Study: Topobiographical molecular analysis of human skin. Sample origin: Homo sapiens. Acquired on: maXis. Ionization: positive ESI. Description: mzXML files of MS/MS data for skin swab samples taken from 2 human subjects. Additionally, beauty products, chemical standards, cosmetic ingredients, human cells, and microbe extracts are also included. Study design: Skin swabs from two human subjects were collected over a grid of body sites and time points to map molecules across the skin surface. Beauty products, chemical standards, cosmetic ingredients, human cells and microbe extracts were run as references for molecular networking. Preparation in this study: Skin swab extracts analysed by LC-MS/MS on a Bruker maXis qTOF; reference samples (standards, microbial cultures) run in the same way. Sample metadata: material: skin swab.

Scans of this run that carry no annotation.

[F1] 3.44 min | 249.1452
(99.0430,4.91), (121.1023,6.62), (150.0580,5.13)
(181.0242,6.62), (189.1625,5.13), (200.0670,5.34)
(201.0609,5.13), (204.0880,5.13), (205.0953,5.55)
(215.0912,5.34), (215.1379,5.13), (219.0809,5.13)
(230.0559,5.55), (249.1455,100.00)

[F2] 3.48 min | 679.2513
(161.1013,7.39), (173.0961,8.97), (181.0484,10.03)
(201.1285,11.08), (335.1838,7.92), (337.1027,73.88)
(338.1057,10.29), (363.1776,7.92), (365.1354,100.00)
(366.1358,17.94), (367.1394,9.76), (502.2197,7.65)
(543.8376,7.39), (555.3170,7.65)

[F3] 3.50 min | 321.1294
(106.0625,9.36), (111.1151,8.99), (117.0778,8.99)
(121.0648,8.99), (133.0489,9.74), (154.0564,8.99)
(183.0708,9.36), (191.0347,10.86), (203.1467,9.74)
(252.1977,10.86), (255.2061,9.36), (274.0552,9.36)
(319.1234,13.11), (321.1294,100.00)

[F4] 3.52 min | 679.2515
(141.0853,9.50), (175.1134,8.31), (219.1279,8.01)
(239.0314,7.71), (273.1573,8.01), (302.1848,7.71)
(337.1040,71.24), (338.1064,17.21), (341.0900,8.61)
(357.8757,8.61), (365.1336,100.00), (366.1383,22.85)
(367.2101,8.31), (633.2141,9.79)

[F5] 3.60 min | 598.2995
(126.0974,9.92), (142.0861,12.21), (169.1069,9.92)
(184.0727,74.02), (185.0729,15.27), (231.0794,9.92)
(247.1349,9.92), (337.1007,16.03), (370.2268,11.07)
(447.2714,10.30), (586.5102,10.30), (596.3001,12.98)
(596.3774,14.50), (598.2984,100.00)

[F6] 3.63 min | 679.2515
(121.0673,7.05), (173.0945,7.83), (307.1006,8.36)
(310.1302,7.31), (333.1326,7.83), (337.1021,37.08)
(337.2005,7.57), (338.1109,10.71), (339.1617,8.62)
(365.1334,100.00), (366.1357,30.30), (367.1437,7.83)
(450.2448,7.57), (523.3333,7.31)

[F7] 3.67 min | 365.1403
(99.0450,3.38), (139.0430,2.22), (181.0921,2.22)
(195.0975,17.94), (196.1060,3.38), (203.1269,3.46)
(225.1197,2.39), (243.1052,2.55), (247.0828,3.54)
(279.1395,2.22), (345.2249,4.86), (346.2322,2.80)
(363.1736,4.61), (365.1348,100.00)

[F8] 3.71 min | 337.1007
(151.0924,3.20), (191.1043,3.33), (207.1018,3.61)
(209.1496,3.20), (221.1131,3.20), (228.0790,3.75)
(233.1208,3.20), (279.1572,5.00), (280.1180,3.33)
(289.1033,5.69), (291.1147,4.31), (335.1374,4.17)
(335.1838,23.06), (337.1040,100.00)

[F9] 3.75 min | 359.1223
(91.9527,6.24), (105.0331,33.25), (106.0338,5.40)
(121.1001,5.82), (163.0747,100.00), (164.0756,14.76)
(191.1143,5.82), (229.0618,4.99), (243.0844,5.82)
(298.1513,4.99), (325.2042,5.61), (329.1178,7.28)
(357.1866,10.81), (359.1215,21.83)

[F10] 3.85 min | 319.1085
(105.0326,100.00), (123.0424,21.58), (150.9819,16.38)
(177.0893,30.03), (194.9687,10.42), (195.1010,34.99)
(196.1035,16.38), (204.9655,9.43), (212.9792,17.37)
(222.0658,11.16), (223.0355,8.94), (249.0195,14.15)
(266.0314,9.18), (267.0299,30.76)

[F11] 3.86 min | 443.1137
(105.0313,23.90), (143.1044,20.59), (160.9903,15.44)
(226.0029,25.00), (251.1204,17.29), (251.1588,100.00)
(297.9879,19.85), (316.0014,45.95), (334.0082,24.27)
(336.0039,13.60), (370.0479,41.55), (371.0555,28.32)
(372.0581,13.60), (388.0576,34.18)

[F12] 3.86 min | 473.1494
(160.9891,23.68), (179.0008,31.76), (197.0105,21.73)
(215.0235,25.63), (216.0223,11.42), (245.1438,10.03)
(278.1449,8.07), (279.0523,67.97), (280.0576,13.93)
(297.0633,100.00), (298.0660,17.82), (299.0673,10.31)
(471.1629,10.03), (471.2234,19.23)

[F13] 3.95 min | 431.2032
(105.0318,17.66), (177.0869,10.72), (217.0811,9.47)
(218.0859,11.36), (228.1210,9.47), (231.1216,15.14)
(236.0862,9.47), (237.1087,100.00), (238.1151,17.66)
(245.0902,22.08), (255.1229,12.62), (333.1387,15.14)
(413.1577,10.72), (413.2190,9.78)

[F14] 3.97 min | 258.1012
(105.0327,40.36), (106.0364,5.90), (160.9915,2.89)
(163.0739,100.00), (164.0790,14.11), (179.0008,4.29)
(197.0108,2.52), (217.0810,3.71), (236.0854,2.80)
(239.1263,35.96), (240.1288,6.27), (241.1351,2.97)
(258.0993,24.79)

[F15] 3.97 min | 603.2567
(196.0686,2.50), (220.9977,2.60), (261.1082,25.78)
(263.1207,2.60), (267.1351,2.60), (363.1672,3.00)
(363.2238,2.70), (365.1349,100.00), (365.1882,6.49)
(366.1368,23.07), (367.1380,7.59), (367.2092,3.10)
(388.1148,2.60), (434.9327,2.60)

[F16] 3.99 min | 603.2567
(189.1296,3.00), (261.1083,19.62), (262.1109,3.10)
(283.1340,2.60), (337.1127,2.80), (365.1345,100.00)
(365.1806,7.01), (365.2293,4.00), (366.1382,21.92)
(367.1014,2.90), (367.1418,8.71), (375.1393,3.00)
(533.7908,3.10), (601.1213,2.90)

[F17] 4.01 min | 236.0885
(105.0327,44.65), (111.0823,3.52), (117.0046,2.78)
(163.0739,100.00), (179.0004,5.23), (197.0107,4.17)
(209.0674,2.78), (214.0787,2.99), (215.0205,3.85)
(217.0798,4.70), (221.1160,3.42), (223.0780,11.32)
(232.0909,2.78), (234.1119,3.74)

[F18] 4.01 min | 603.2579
(131.0875,3.88), (153.0881,5.23), (261.1086,20.63)
(265.1177,4.03), (288.8564,3.88), (322.1875,4.03)
(365.1336,100.00), (366.1358,20.32), (367.1391,6.73)
(367.2074,6.43), (368.1789,3.88), (394.1068,4.18)
(403.8400,3.88), (425.1767,4.63)

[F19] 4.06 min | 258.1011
(105.0324,16.03), (106.0360,3.93), (117.0905,17.55)
(118.0941,2.30), (163.0744,100.00), (164.0769,11.76)
(179.0002,2.30), (197.0109,3.75), (236.0870,4.11)
(239.1267,85.79), (240.1297,17.53), (241.1333,2.97)
(245.0931,3.90), (258.1000,49.54)

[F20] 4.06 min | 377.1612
(105.0324,5.62), (160.9880,3.04), (179.0013,4.52)
(191.0561,2.89), (197.0091,5.62), (197.0820,4.68)
(215.0202,4.37), (237.0491,2.65), (258.1002,100.00)
(259.1030,11.08), (260.0952,4.99), (295.0817,9.67)
(313.0980,2.89), (319.0454,2.57)

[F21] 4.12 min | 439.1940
(105.0738,5.08), (106.0768,3.74), (112.0854,3.74)
(122.0734,3.74), (152.1155,4.63), (181.0883,3.74)
(211.0746,4.03), (243.1557,3.74), (261.1133,4.18)
(311.1286,3.74), (315.9975,4.48), (437.2152,5.23)
(437.2631,7.18), (439.1928,100.00)

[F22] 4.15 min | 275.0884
(105.0315,6.21), (124.0562,6.64), (125.0614,5.57)
(149.0587,5.57), (158.0450,4.93), (175.0740,5.14)
(204.9216,5.35), (215.0417,6.85), (215.0621,6.85)
(217.0805,13.71), (219.1486,6.00), (227.0952,5.35)
(273.1504,5.14), (275.0897,100.00)

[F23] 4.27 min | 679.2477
(105.0689,7.97), (124.9991,8.85), (133.0650,8.56)
(200.1176,8.26), (337.1002,55.18), (338.1049,15.93)
(365.1357,100.00), (366.1382,18.88), (374.2159,7.97)
(394.2729,8.56), (401.6817,8.26), (406.7340,8.85)
(538.5726,8.85), (581.2018,9.14)

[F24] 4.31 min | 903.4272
(141.0901,10.25), (163.1062,5.74), (209.0435,8.40)
(227.0583,22.74), (245.0674,17.42), (246.0762,7.58)
(263.0779,10.04), (283.0827,18.03), (301.0969,42.63)
(302.1015,11.88), (319.1044,13.53), (471.1867,100.00)
(472.1975,22.74), (903.4246,24.79)

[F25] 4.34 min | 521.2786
(160.9891,15.99), (197.0107,23.25), (201.0809,17.15)
(215.0282,17.44), (219.0900,24.41), (237.1014,11.92)
(377.1585,18.90), (378.1663,14.25), (395.1725,100.00)
(396.1784,28.49), (413.1863,22.39), (501.2649,9.88)
(507.4954,10.75), (519.2943,18.31)

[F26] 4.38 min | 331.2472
(99.0785,9.30), (105.0321,17.57), (149.0578,100.00)
(157.1172,8.78), (185.1147,8.53), (203.1277,11.11)
(232.0929,6.98), (262.1383,7.23), (275.1985,7.75)
(277.2127,11.11), (293.2073,8.01), (295.2260,13.44)
(296.2260,9.05), (311.2171,7.50)

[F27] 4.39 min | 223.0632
(105.0329,19.17), (135.0778,14.17), (137.0979,12.08)
(149.0502,10.83), (156.1039,11.25), (169.0318,15.83)
(189.1216,15.00), (191.0006,22.91), (207.0307,100.00)
(208.0314,20.84), (209.0176,13.33), (209.0835,11.66)
(215.0203,10.83), (223.0638,39.16)

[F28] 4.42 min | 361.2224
(105.0319,34.91), (125.0902,5.21), (143.1068,26.68)
(163.0738,100.00), (164.0766,18.01), (167.0808,6.51)
(202.1066,6.29), (241.0428,6.07), (262.0963,5.64)
(264.1151,5.64), (271.1525,7.16), (307.1993,8.03)
(343.2104,5.64), (359.1875,5.42)

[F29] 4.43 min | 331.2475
(105.0335,53.08), (139.1100,15.34), (149.0586,100.00)
(171.1035,19.47), (173.1170,15.34), (177.0888,24.19)
(177.1282,12.10), (195.1400,19.76), (275.1984,13.57)
(277.2122,23.01), (278.2153,12.98), (293.2118,23.01)
(294.2105,17.99), (295.2257,44.85)

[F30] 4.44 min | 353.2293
(105.0337,14.65), (113.0579,9.16), (165.0900,9.89)
(173.0935,8.42), (175.0634,8.79), (177.0893,20.87)
(183.1219,8.79), (191.1446,8.42), (209.1093,9.16)
(211.0255,9.16), (335.2262,9.16), (351.0934,31.13)
(351.2107,54.59), (353.2292,100.00)

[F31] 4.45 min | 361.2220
(105.0332,26.78), (143.1057,40.19), (153.0881,7.14)
(163.0745,100.00), (164.0755,10.36), (165.0798,7.68)
(193.1205,4.46), (215.0142,5.89), (233.1814,4.64)
(271.1527,13.75), (272.1549,4.46), (307.1054,4.64)
(327.2274,4.82), (342.2305,8.04)

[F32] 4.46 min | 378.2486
(105.0299,11.82), (120.9973,8.18), (143.1058,100.00)
(144.1091,29.10), (185.1345,10.91), (193.1260,11.82)
(195.1302,11.82), (201.1109,12.73), (223.0745,7.57)
(242.1090,8.79), (271.1524,53.96), (273.1657,8.18)
(287.1290,8.18), (343.2085,9.09)

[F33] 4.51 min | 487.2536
(183.1004,11.58), (219.0692,9.45), (225.1114,10.97)
(227.1258,68.31), (245.1380,34.45), (293.1348,10.36)
(293.1713,25.00), (299.1464,24.69), (300.1488,17.38)
(431.2011,10.97), (434.2669,11.89), (451.2345,9.75)
(469.2424,100.00), (470.2452,17.99)

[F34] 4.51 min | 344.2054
(91.0552,7.18), (105.0334,67.82), (106.0346,12.65)
(163.0738,100.00), (164.0786,19.82), (177.0900,37.35)
(185.0751,7.47), (221.1516,7.18), (245.1160,8.04)
(261.1993,7.47), (263.1965,8.91), (264.0959,8.33)
(288.1644,7.18), (291.1830,16.09)

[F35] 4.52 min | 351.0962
(105.0337,5.51), (169.0837,2.75), (173.1328,2.86)
(177.0892,27.64), (178.0933,5.40), (237.0715,2.86)
(245.1222,2.86), (257.9833,3.07), (331.1859,2.86)
(335.2162,5.19), (349.1123,3.28), (349.1621,3.92)
(349.1977,9.22), (351.0954,100.00)

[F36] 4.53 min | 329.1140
(105.0326,45.12), (123.0445,6.59), (149.0590,60.25)
(155.1021,8.78), (177.0902,100.00), (178.0923,15.37)
(179.1114,6.83), (193.0681,6.59), (237.1450,6.59)
(261.0612,6.34), (267.2685,6.83), (291.1589,6.59)
(293.2060,9.03), (306.1447,6.34)

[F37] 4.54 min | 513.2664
(131.0851,3.93), (135.0816,5.29), (153.0980,3.93)
(183.0966,4.39), (193.0929,4.39), (206.0360,4.08)
(213.0463,3.93), (321.1050,6.20), (381.1085,4.69)
(477.2899,4.99), (479.2799,5.60), (479.3283,5.45)
(495.2642,4.99), (513.2637,100.00)

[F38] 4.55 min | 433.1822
(122.0647,5.79), (133.1005,7.05), (227.1295,7.42)
(227.1582,5.06), (229.1379,8.14), (245.1371,9.95)
(253.1588,5.79), (395.2392,7.05), (395.2709,5.79)
(399.2390,10.31), (400.2361,5.24), (413.2549,4.88)
(431.2366,6.87), (433.1801,100.00)

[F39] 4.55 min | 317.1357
(105.0325,10.91), (106.0385,7.37), (132.0647,7.37)
(149.0585,100.00), (150.0630,11.21), (155.1034,10.62)
(167.1040,6.79), (177.0881,13.57), (189.0886,7.67)
(209.1094,7.97), (218.0845,6.79), (228.0624,7.37)
(283.1676,8.85), (317.1349,33.91)

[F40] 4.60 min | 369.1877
(107.0826,6.33), (139.0384,3.80), (151.0802,4.22)
(167.1073,7.45), (183.1355,4.08), (208.8996,3.80)
(245.0848,3.66), (252.0463,4.92), (267.1214,3.52)
(272.1497,4.08), (337.1969,3.66), (367.1413,10.97)
(367.2072,6.47), (369.1861,100.00)

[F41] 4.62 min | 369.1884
(166.0904,2.18), (171.0957,2.10), (175.0125,2.42)
(181.1178,2.75), (251.0455,21.17), (252.0495,4.52)
(271.1601,2.18), (283.0927,2.58), (322.1235,2.18)
(333.2026,2.91), (351.1696,3.23), (367.1343,9.94)
(367.2126,2.50), (369.1869,100.00)

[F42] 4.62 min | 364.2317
(105.0299,30.20), (129.0890,98.97), (179.1060,27.08)
(194.0555,28.12), (201.1082,27.08), (222.0335,26.05)
(235.1133,27.08), (251.0440,33.33), (251.0972,28.12)
(265.1198,100.00), (273.1670,33.33), (291.1850,27.08)
(306.1794,26.05), (329.1937,44.80)

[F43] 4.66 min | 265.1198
(101.0554,2.11), (123.0838,2.42), (129.0213,2.72)
(147.0317,7.98), (180.0731,2.24), (185.0117,6.04)
(203.0214,5.74), (221.0335,2.18), (229.0893,15.28)
(230.0900,2.78), (247.1297,2.11), (257.0672,9.25)
(258.0669,2.11), (265.1187,100.00)

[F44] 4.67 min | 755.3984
(177.0921,12.55), (229.0885,27.88), (261.1446,9.41)
(265.1187,100.00), (266.1212,12.55), (295.1414,11.15)
(311.0795,9.75), (457.1792,13.24), (510.2570,91.99)
(510.7611,56.10), (511.2640,23.34), (511.7616,14.98)
(512.2314,10.11), (535.2407,14.98)

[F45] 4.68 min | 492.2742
(101.0577,19.35), (111.0424,17.99), (123.0793,6.96)
(129.0518,7.16), (160.9915,6.96), (201.1107,33.28)
(257.1350,6.96), (273.1680,100.00), (274.1678,16.05)
(314.0499,18.37), (401.2154,79.69), (402.2176,32.69)
(473.2719,45.07), (474.2707,13.93)

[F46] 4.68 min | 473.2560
(107.0850,36.99), (111.0412,41.98), (183.0995,42.98)
(201.1119,34.00), (253.1417,39.98), (255.1551,30.99)
(257.1345,39.98), (271.0858,30.99), (273.1633,29.99)
(401.2176,100.00), (402.2107,49.00), (429.1555,30.99)
(441.2463,53.99), (457.2683,32.98)

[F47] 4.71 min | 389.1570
(105.0321,5.02), (149.0576,11.67), (229.1311,2.92)
(232.0838,4.79), (241.0707,2.92), (267.1190,3.38)
(270.1020,3.27), (277.1743,3.03), (280.1124,3.74)
(292.0810,3.15), (300.1389,2.92), (318.0720,3.50)
(373.1956,5.37), (389.1558,100.00)

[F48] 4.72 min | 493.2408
(161.0974,16.91), (249.1790,12.32), (269.1302,15.14)
(273.1697,25.71), (274.1723,13.73), (401.2157,24.29)
(402.2202,10.91), (429.1358,13.02), (459.2691,11.62)
(473.2708,13.38), (474.2804,13.38), (491.2617,15.84)
(491.2949,22.53), (493.2369,100.00)

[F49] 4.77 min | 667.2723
(105.0310,3.80), (171.1945,3.95), (187.0982,3.80)
(195.1077,4.53), (227.1261,4.53), (242.9791,3.80)
(321.2046,6.29), (341.1953,4.97), (345.1309,100.00)
(346.1313,11.25), (365.1445,6.43), (649.3133,5.41)
(665.3489,4.09), (665.4064,5.55)

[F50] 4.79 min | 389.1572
(105.0332,3.31), (123.0464,1.46), (127.1152,1.68)
(149.0247,1.80), (177.0906,6.85), (178.0948,1.68)
(189.0423,1.63), (201.1107,2.19), (251.0395,1.57)
(273.0266,6.73), (303.1258,1.52), (372.2126,1.74)
(387.1768,11.90), (389.1555,100.00)

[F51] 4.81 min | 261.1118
(105.0290,10.07), (127.0682,6.60), (133.0651,9.38)
(164.1031,6.60), (173.0831,7.29), (182.0475,8.68)
(189.1107,6.60), (195.1761,6.60), (208.1446,7.64)
(222.1313,7.29), (227.1673,6.95), (259.0916,12.15)
(261.1083,100.00)

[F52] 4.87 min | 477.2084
(123.0382,8.65), (143.1093,6.62), (159.0814,7.12)
(159.1178,6.11), (161.1316,6.62), (181.0134,6.62)
(207.1017,6.87), (253.0763,6.62), (259.1436,6.62)
(298.1651,7.64), (378.1876,7.64), (461.3148,6.36)
(475.2635,10.18), (477.2075,100.00)

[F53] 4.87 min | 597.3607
(227.1204,15.87), (275.1952,18.65), (367.1879,10.71)
(385.3039,10.31), (392.7347,11.11), (399.2387,11.11)
(407.2032,14.69), (414.1976,13.49), (415.2231,11.90)
(463.2547,15.48), (525.3076,10.71), (544.5936,11.11)
(595.3445,30.15), (597.3580,100.00)

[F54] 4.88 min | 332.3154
(105.0322,25.88), (106.0359,9.65), (149.0590,100.00)
(150.0635,11.77), (155.1095,10.59), (173.1128,8.70)
(205.1010,5.65), (208.2134,5.65), (261.2234,8.00)
(279.2296,11.06), (286.0756,8.00), (297.1875,6.12)
(325.1636,6.59), (332.3156,41.65)

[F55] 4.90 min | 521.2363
(122.0669,5.45), (131.0841,8.93), (273.1714,6.97)
(287.9991,5.45), (351.2536,5.88), (359.2351,6.97)
(395.2013,5.66), (413.2233,11.33), (487.2875,6.32)
(498.4825,9.59), (506.3497,5.88), (518.3130,7.19)
(519.2928,17.21), (521.2334,100.00)

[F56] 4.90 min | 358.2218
(103.0767,12.92), (105.0324,48.90), (121.0630,5.17)
(135.0840,4.24), (141.0897,13.46), (151.1095,5.35)
(161.1183,10.52), (163.0744,100.00), (164.0778,13.10)
(201.1140,6.82), (241.1061,7.20), (273.1750,4.80)
(341.1930,5.91), (341.2488,6.46)

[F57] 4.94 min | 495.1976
(95.0478,7.99), (116.0882,7.99), (161.0963,8.31)
(177.0922,7.67), (224.1299,7.99), (259.0934,100.00)
(260.0942,38.33), (261.1094,19.49), (306.1585,9.58)
(399.7633,7.99), (463.2960,8.95), (476.2765,7.99)
(492.2828,9.58), (493.2416,10.22)

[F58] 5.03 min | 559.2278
(111.0432,7.51), (111.0795,14.12), (227.1231,12.59)
(261.1081,8.39), (323.1519,6.62), (365.1320,13.24)
(371.2118,8.39), (415.2329,6.84), (495.2572,8.83)
(505.3368,9.05), (525.2968,6.62), (557.2670,9.49)
(557.3154,8.39), (559.2263,100.00)

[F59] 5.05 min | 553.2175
(101.0561,6.32), (105.0325,16.31), (177.0890,16.64)
(231.0975,4.49), (245.1367,7.32), (262.7825,5.49)
(273.1630,6.32), (291.1894,6.82), (534.4941,4.66)
(537.2442,4.66), (538.2486,5.66), (550.2874,5.99)
(551.3267,9.99), (553.2158,100.00)

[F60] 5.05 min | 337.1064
(108.0889,3.41), (109.1020,4.24), (111.8835,3.14)
(113.9815,3.14), (137.1270,3.01), (142.0031,3.41)
(191.1071,4.92), (235.1637,3.14), (273.1837,3.14)
(293.2026,3.14), (315.0617,3.55), (335.1839,4.37)
(335.2157,10.93), (337.1031,100.00)

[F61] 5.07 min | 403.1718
(101.0574,3.82), (105.0290,2.75), (107.0846,2.98)
(133.1017,2.98), (137.0295,2.75), (149.0222,2.98)
(183.1193,3.10), (201.1104,5.01), (205.0639,3.22)
(306.2037,2.98), (332.0615,2.86), (349.1773,4.53)
(401.2171,11.33), (403.1713,100.00)

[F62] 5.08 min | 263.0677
(101.0894,4.13), (105.0310,4.49), (115.0324,4.13)
(164.9726,5.03), (187.0955,4.67), (199.0559,5.39)
(222.0512,5.21), (227.1619,4.67), (227.2001,4.85)
(229.0889,4.49), (244.1364,7.36), (247.0401,4.67)
(261.1089,100.00), (263.0654,19.75)

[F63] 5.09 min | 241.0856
(99.0469,5.52), (105.0333,100.00), (106.0359,27.12)
(143.1093,5.52), (163.0738,21.84), (163.1112,5.29)
(164.0766,14.03), (177.1557,5.06), (189.1625,5.29)
(196.0992,5.29), (215.0199,5.75), (223.1369,5.52)
(231.1186,5.29), (239.1614,15.17)

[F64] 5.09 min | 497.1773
(105.0309,6.82), (121.0279,6.57), (145.0590,6.31)
(151.0777,6.06), (215.1350,6.31), (261.1052,16.92)
(295.1848,13.89), (333.2037,6.57), (382.2193,6.57)
(400.2046,6.57), (449.2075,8.33), (461.2853,6.31)
(495.2047,7.83), (497.1783,100.00)

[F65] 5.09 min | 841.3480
(130.0685,6.77), (149.1339,6.77), (153.0906,7.32)
(167.0817,9.75), (195.1129,11.38), (203.1240,6.77)
(206.1101,7.86), (221.1367,6.77), (223.1369,9.48)
(227.1393,7.32), (421.1998,8.13), (838.4725,7.59)
(839.4706,9.75), (841.3464,100.00)

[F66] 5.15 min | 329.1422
(105.0314,7.83), (135.1141,12.63), (149.0580,26.88)
(149.1322,8.18), (153.1246,7.47), (191.1780,44.31)
(201.1096,8.18), (265.1187,11.03), (268.2628,18.15)
(275.0772,16.37), (295.2268,10.68), (297.2437,10.32)
(327.1162,10.14), (329.1407,100.00)

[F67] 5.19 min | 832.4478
(111.0440,13.38), (119.0831,60.01), (135.0791,21.15)
(201.1124,17.58), (401.2168,58.50), (415.2095,100.00)
(416.2116,25.51), (417.1869,17.10), (418.2416,46.66)
(423.1975,59.42), (427.1899,21.30), (427.6949,12.60)
(428.1876,21.30), (432.2363,17.58)

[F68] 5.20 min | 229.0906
(121.0257,8.54), (141.0201,9.25), (142.0197,9.61)
(159.0388,9.61), (161.0004,9.25), (185.0100,13.53)
(208.9455,8.90), (210.8235,11.03), (213.0782,10.68)
(222.0808,9.25), (227.0693,11.39), (227.1243,21.70)
(227.2121,9.25), (229.0897,100.00)

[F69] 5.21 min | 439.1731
(107.0723,5.13), (149.0951,4.93), (155.1119,4.93)
(180.1425,4.93), (217.1664,5.75), (223.1368,4.72)
(279.1140,5.34), (285.1314,5.34), (290.1115,4.72)
(396.7281,4.72), (407.2513,4.72), (409.1552,4.72)
(437.1891,12.32), (439.1698,100.00)

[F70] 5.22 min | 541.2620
(101.0634,6.27), (107.0887,5.06), (135.0816,5.06)
(214.1185,5.67), (231.1216,5.26), (239.1576,5.47)
(279.1964,6.07), (370.1310,5.67), (489.3584,7.69)
(507.2921,6.88), (507.3610,5.06), (507.4978,15.38)
(509.3782,5.67), (541.2609,100.00)

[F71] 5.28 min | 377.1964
(105.0326,21.63), (105.0677,4.24), (106.0352,3.83)
(111.0448,5.69), (129.0525,4.86), (135.1147,6.73)
(157.1189,10.14), (175.0961,4.66), (177.0903,38.40)
(191.1766,12.94), (201.1083,6.83), (255.1572,7.14)
(357.2245,7.76), (377.1940,100.00)

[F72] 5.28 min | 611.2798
(105.0323,20.76), (177.0910,31.40), (257.0671,9.69)
(275.0789,10.46), (361.0913,17.38), (379.1063,10.16)
(380.1063,8.62), (403.1424,7.07), (414.1789,100.00)
(414.6812,61.23), (415.1815,12.77), (416.1735,10.46)
(433.1536,11.08), (609.3660,10.61)

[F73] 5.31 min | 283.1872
(96.0817,5.66), (165.1232,4.90), (170.9734,4.53)
(173.0490,4.53), (225.1519,4.90), (226.0806,5.47)
(243.1060,4.72), (247.2423,7.17), (252.2608,6.60)
(254.1337,4.90), (265.2180,4.72), (276.1656,5.09)
(281.2102,7.17), (283.1866,100.00)

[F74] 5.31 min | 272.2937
(101.0554,4.41), (118.9676,4.20), (128.9531,4.20)
(129.0670,10.08), (139.1109,4.62), (149.1290,4.41)
(161.1290,3.99), (170.0622,3.99), (173.1588,4.83)
(200.9931,4.20), (217.1992,5.04), (252.0966,5.46)
(270.3094,4.62), (272.2926,100.00)

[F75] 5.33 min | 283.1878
(109.0687,3.78), (109.0978,3.02), (123.0793,3.02)
(139.0078,2.90), (149.1290,2.90), (173.1523,3.27)
(202.0712,3.02), (223.0862,3.53), (247.2338,4.16)
(250.0898,3.02), (252.2691,6.55), (254.2921,3.27)
(264.2719,4.79), (283.1873,100.00)

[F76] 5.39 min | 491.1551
(105.0324,10.80), (149.0590,12.04), (249.0411,2.44)
(267.0519,3.40), (334.0955,100.00), (335.0980,7.65)
(336.0922,2.51), (371.0788,5.32), (475.1059,12.74)
(476.1097,4.50)

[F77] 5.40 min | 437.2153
(101.0594,1.58), (105.0314,4.82), (111.0438,1.66)
(115.0537,1.87), (161.9882,1.66), (191.0676,1.66)
(273.1610,1.73), (313.1588,3.02), (314.1612,2.09)
(315.1674,2.88), (397.1953,1.73), (399.0754,2.23)
(421.3534,2.09), (437.2139,100.00)

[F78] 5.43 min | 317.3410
(105.0326,27.47), (106.0374,2.47), (141.1609,2.11)
(149.0590,100.00), (150.0616,15.03), (279.2202,2.66)

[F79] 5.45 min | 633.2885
(121.0316,12.17), (227.1323,10.74), (281.2449,12.89)
(282.2448,9.31), (289.1392,41.04), (290.1426,21.01)
(299.2584,12.41), (337.1027,15.52), (338.1135,9.55)
(365.1356,34.59), (366.1321,15.52), (367.1381,10.74)
(630.3974,9.78), (633.2864,100.00)

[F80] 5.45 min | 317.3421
(105.0327,21.52), (109.1053,3.51), (141.1237,3.81)
(149.0591,100.00), (150.0612,15.59), (155.1039,4.83)
(161.1302,3.37), (163.1548,3.29), (235.2426,3.95)
(245.2240,8.49), (253.2490,3.51), (263.2368,3.44)
(281.2446,5.49), (299.2573,8.12)

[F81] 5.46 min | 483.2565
(101.0554,3.15), (155.1132,4.07), (166.0468,3.28)
(209.1237,3.67), (221.0923,3.28), (289.1448,4.20)
(305.1330,3.15), (313.6621,3.28), (329.6566,3.15)
(339.2588,3.81), (377.2099,3.81), (447.3131,3.15)
(456.2421,3.28), (483.2549,100.00)

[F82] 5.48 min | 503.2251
(149.0562,6.73), (153.0856,4.18), (155.1094,4.36)
(163.0705,5.64), (175.0923,4.18), (179.1006,4.91)
(224.0941,5.09), (258.1300,5.45), (334.1515,4.91)
(365.6690,4.73), (425.3008,4.73), (501.2378,6.18)
(501.2862,6.18), (503.2245,100.00)

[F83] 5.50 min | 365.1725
(101.0585,1.85), (111.0425,3.41), (129.0204,1.70)
(129.0552,2.79), (185.0096,1.78), (201.1091,1.94)
(229.0900,1.94), (241.0725,1.67), (257.0682,7.53)
(259.0844,1.96), (273.1669,1.98), (275.0785,12.73)
(276.0825,1.43), (365.1716,100.00)

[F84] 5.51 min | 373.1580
(97.0992,6.18), (101.0577,8.50), (111.0419,18.54)
(125.0944,10.82), (127.1113,10.66), (171.0977,7.11)
(175.0039,6.18), (201.1115,16.08), (218.9925,9.58)
(273.0417,9.74), (273.1677,23.80), (291.0491,11.13)
(371.2409,100.00), (373.1568,74.51)

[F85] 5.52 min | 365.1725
(121.0694,3.61), (166.9986,9.15), (193.0514,3.61)
(201.1117,11.34), (202.0608,5.93), (221.0302,5.93)
(229.0892,11.21), (251.0467,10.44), (257.0665,18.17)
(273.1656,4.51), (275.0793,25.38), (311.2653,4.25)
(363.2545,6.19), (365.1705,100.00)

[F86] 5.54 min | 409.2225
(91.0544,4.10), (105.0305,5.13), (119.0482,19.07)
(137.0574,5.28), (177.0887,20.97), (178.0941,5.57)
(191.1056,100.00), (192.1098,16.13), (201.1089,13.20)
(273.1705,18.92), (287.1812,4.99), (311.1532,4.10)
(392.2076,7.33), (393.2115,5.57)

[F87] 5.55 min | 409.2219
(105.0317,14.79), (119.0469,28.22), (123.0410,10.14)
(177.0889,100.00), (178.0882,16.16), (191.1060,93.70)
(192.1082,23.56), (193.1108,10.96), (201.1137,28.49)
(251.0435,13.98), (273.1682,35.89), (287.1826,12.88)
(391.2101,25.76), (392.2182,10.69)

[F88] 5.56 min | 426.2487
(105.0330,7.76), (119.0480,23.29), (177.0899,62.60)
(178.0924,9.16), (191.1051,100.00), (192.1080,10.71)
(201.1101,9.78), (215.1238,7.30), (273.1688,24.54)
(287.1802,7.45), (391.2084,10.56), (409.2213,11.18)
(409.3181,8.70), (424.2010,7.45)

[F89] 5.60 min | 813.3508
(103.0558,8.76), (105.0698,11.18), (130.0867,9.36)
(131.0836,12.99), (157.0991,11.18), (195.1147,12.99)
(197.1306,11.48), (252.1914,10.88), (393.2029,13.29)
(453.2151,9.06), (493.2422,10.57), (809.4723,12.68)
(811.4586,9.97), (813.3472,100.00)

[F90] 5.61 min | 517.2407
(105.0343,6.88), (107.0537,2.81), (163.0755,15.48)
(189.1105,2.44), (191.1006,2.44), (207.0624,2.90)
(221.1147,2.44), (261.1058,2.53), (265.1003,3.08)
(383.2149,2.53), (403.2211,3.44), (481.3183,3.89)
(515.2971,2.71), (517.2390,100.00)

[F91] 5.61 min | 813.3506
(95.0517,10.74), (117.0682,14.82), (121.0957,23.33)
(145.0997,12.60), (157.0985,22.60), (177.1128,11.48)
(251.1767,14.07), (312.1973,14.07), (337.1675,14.44)
(417.1799,15.93), (442.6706,11.48), (453.2267,12.60)
(511.2465,11.11), (813.3475,100.00)
